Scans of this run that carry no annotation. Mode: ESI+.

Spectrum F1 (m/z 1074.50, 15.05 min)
moz: 1069.781; I: 214,
moz: 1068.099; I: 339,
moz: 1065.598; I: 214,
moz: 1065.388; I: 220,
moz: 1061.229; I: 220,
moz: 1059.667; I: 239,
moz: 1056.861; I: 306,
moz: 1055.446; I: 282,
moz: 944.491; I: 279,
moz: 816.422; I: 226,
moz: 702.352; I: 399,
moz: 685.229; I: 380,
moz: 645.329; I: 231,
moz: 574.285; I: 231,
moz: 416.215; I: 999,
moz: 398.212; I: 286,
moz: 288.155; I: 440,
moz: 270.145; I: 250,
moz: 248.125; I: 288,
moz: 147.077; I: 215,
moz: 136.077; I: 220,
moz: 120.080; I: 297

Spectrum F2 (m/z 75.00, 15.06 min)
moz: 70.063; I: 124,
moz: 69.044; I: 185,
moz: 67.045; I: 45,
moz: 61.029; I: 115,
moz: 60.080; I: 50,
moz: 60.048; I: 101,
moz: 59.048; I: 999,
moz: 56.047; I: 49,
moz: 53.038; I: 61,
moz: 53.000; I: 142

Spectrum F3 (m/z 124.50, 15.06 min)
moz: 122.099; I: 90,
moz: 121.031; I: 211,
moz: 120.084; I: 102,
moz: 118.087; I: 778,
moz: 115.056; I: 118,
moz: 114.094; I: 99,
moz: 107.079; I: 114,
moz: 93.058; I: 123,
moz: 93.034; I: 107,
moz: 91.054; I: 222,
moz: 79.053; I: 108,
moz: 77.039; I: 163,
moz: 73.065; I: 261,
moz: 72.082; I: 212,
moz: 70.065; I: 112,
moz: 69.069; I: 96,
moz: 65.039; I: 284,
moz: 61.027; I: 118,
moz: 59.073; I: 282,
moz: 59.050; I: 485,
moz: 58.065; I: 999,
moz: 56.050; I: 95

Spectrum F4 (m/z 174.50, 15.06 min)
moz: 170.098; I: 176,
moz: 167.070; I: 167,
moz: 163.077; I: 193,
moz: 163.037; I: 166,
moz: 162.117; I: 494,
moz: 161.102; I: 150,
moz: 158.155; I: 883,
moz: 158.096; I: 177,
moz: 157.098; I: 161,
moz: 149.025; I: 999,
moz: 137.098; I: 164,
moz: 137.060; I: 151,
moz: 135.112; I: 188,
moz: 135.043; I: 270,
moz: 133.066; I: 186,
moz: 121.031; I: 202,
moz: 115.054; I: 237,
moz: 91.053; I: 186,
moz: 84.959; I: 199,
moz: 73.066; I: 189,
moz: 70.066; I: 149,
moz: 55.056; I: 172

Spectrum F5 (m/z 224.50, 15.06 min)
moz: 220.176; I: 87,
moz: 219.174; I: 43,
moz: 209.119; I: 46,
moz: 205.157; I: 205,
moz: 203.140; I: 42,
moz: 196.104; I: 204,
moz: 195.100; I: 999,
moz: 177.055; I: 54,
moz: 167.073; I: 36,
moz: 165.055; I: 88,
moz: 163.074; I: 147,
moz: 159.065; I: 64,
moz: 153.055; I: 56,
moz: 150.024; I: 42,
moz: 149.023; I: 306,
moz: 140.999; I: 38,
moz: 135.043; I: 51,
moz: 133.097; I: 38,
moz: 121.028; I: 42,
moz: 115.052; I: 44,
moz: 93.068; I: 61,
moz: 73.062; I: 36

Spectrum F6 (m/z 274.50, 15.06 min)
moz: 256.299; I: 123,
moz: 253.143; I: 40,
moz: 238.116; I: 44,
moz: 237.111; I: 163,
moz: 209.116; I: 61,
moz: 205.084; I: 49,
moz: 201.046; I: 42,
moz: 196.104; I: 145,
moz: 195.100; I: 717,
moz: 179.107; I: 66,
moz: 163.074; I: 90,
moz: 150.025; I: 152,
moz: 149.022; I: 999,
moz: 121.063; I: 90,
moz: 121.027; I: 44,
moz: 57.069; I: 33

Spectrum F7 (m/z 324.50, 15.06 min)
moz: 317.191; I: 240,
moz: 314.344; I: 496,
moz: 313.331; I: 214,
moz: 313.231; I: 209,
moz: 312.324; I: 873,
moz: 301.156; I: 205,
moz: 297.124; I: 199,
moz: 295.227; I: 304,
moz: 293.218; I: 254,
moz: 287.207; I: 247,
moz: 285.211; I: 218,
moz: 278.218; I: 184,
moz: 277.218; I: 999,
moz: 269.133; I: 175,
moz: 255.116; I: 189,
moz: 243.148; I: 236,
moz: 227.120; I: 233,
moz: 213.106; I: 218,
moz: 149.132; I: 175,
moz: 135.117; I: 167,
moz: 133.102; I: 211,
moz: 85.029; I: 407

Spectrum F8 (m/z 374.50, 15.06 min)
moz: 371.257; I: 156,
moz: 370.287; I: 137,
moz: 369.280; I: 170,
moz: 369.200; I: 134,
moz: 368.282; I: 930,
moz: 367.187; I: 239,
moz: 365.169; I: 130,
moz: 356.280; I: 400,
moz: 355.072; I: 125,
moz: 354.243; I: 177,
moz: 353.250; I: 196,
moz: 353.205; I: 226,
moz: 352.195; I: 331,
moz: 351.197; I: 999,
moz: 323.187; I: 133,
moz: 267.002; I: 138,
moz: 193.122; I: 133,
moz: 149.024; I: 331,
moz: 133.102; I: 110,
moz: 121.067; I: 112,
moz: 105.070; I: 623,
moz: 85.028; I: 138

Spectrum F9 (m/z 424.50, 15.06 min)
moz: 421.227; I: 255,
moz: 420.249; I: 135,
moz: 419.238; I: 430,
moz: 416.311; I: 175,
moz: 416.224; I: 164,
moz: 415.211; I: 280,
moz: 414.302; I: 411,
moz: 413.304; I: 147,
moz: 411.177; I: 179,
moz: 410.172; I: 251,
moz: 409.278; I: 152,
moz: 409.163; I: 999,
moz: 405.207; I: 144,
moz: 387.180; I: 378,
moz: 341.197; I: 137,
moz: 295.108; I: 129,
moz: 285.131; I: 174,
moz: 267.123; I: 430,
moz: 185.120; I: 150,
moz: 121.065; I: 212,
moz: 119.086; I: 242,
moz: 105.070; I: 275

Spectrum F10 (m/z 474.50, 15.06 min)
moz: 470.335; I: 124,
moz: 469.278; I: 112,
moz: 467.252; I: 121,
moz: 466.239; I: 96,
moz: 465.273; I: 140,
moz: 464.280; I: 200,
moz: 463.254; I: 305,
moz: 462.287; I: 146,
moz: 459.350; I: 255,
moz: 459.198; I: 138,
moz: 458.346; I: 999,
moz: 455.179; I: 119,
moz: 454.171; I: 222,
moz: 453.167; I: 558,
moz: 446.119; I: 105,
moz: 445.121; I: 155,
moz: 431.313; I: 113,
moz: 414.302; I: 123,
moz: 413.301; I: 159,
moz: 341.016; I: 242,
moz: 221.082; I: 138,
moz: 147.066; I: 96

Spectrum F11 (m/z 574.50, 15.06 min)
moz: 569.311; I: 334,
moz: 569.198; I: 469,
moz: 568.167; I: 212,
moz: 567.159; I: 511,
moz: 566.355; I: 166,
moz: 564.342; I: 238,
moz: 563.319; I: 591,
moz: 561.325; I: 354,
moz: 561.246; I: 179,
moz: 559.465; I: 196,
moz: 559.302; I: 214,
moz: 557.266; I: 321,
moz: 555.293; I: 312,
moz: 553.294; I: 270,
moz: 551.287; I: 319,
moz: 551.203; I: 169,
moz: 506.335; I: 238,
moz: 465.288; I: 226,
moz: 464.284; I: 999,
moz: 304.171; I: 174,
moz: 303.171; I: 775,
moz: 180.104; I: 243

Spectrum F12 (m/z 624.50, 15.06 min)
moz: 618.259; I: 144,
moz: 617.323; I: 145,
moz: 616.314; I: 110,
moz: 615.306; I: 289,
moz: 613.301; I: 150,
moz: 612.184; I: 229,
moz: 611.191; I: 242,
moz: 610.183; I: 383,
moz: 607.349; I: 195,
moz: 606.324; I: 103,
moz: 605.320; I: 138,
moz: 603.258; I: 111,
moz: 443.181; I: 310,
moz: 442.174; I: 123,
moz: 441.165; I: 217,
moz: 355.071; I: 287,
moz: 329.140; I: 162,
moz: 327.136; I: 101,
moz: 317.189; I: 105,
moz: 313.155; I: 186,
moz: 300.144; I: 222,
moz: 299.139; I: 999

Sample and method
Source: Homo sapiens
MS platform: TripleTOF 5600+
Material: serum
Method: SWATH positive mode
Clinical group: NASH with hepatocellular carcinoma
Dataset: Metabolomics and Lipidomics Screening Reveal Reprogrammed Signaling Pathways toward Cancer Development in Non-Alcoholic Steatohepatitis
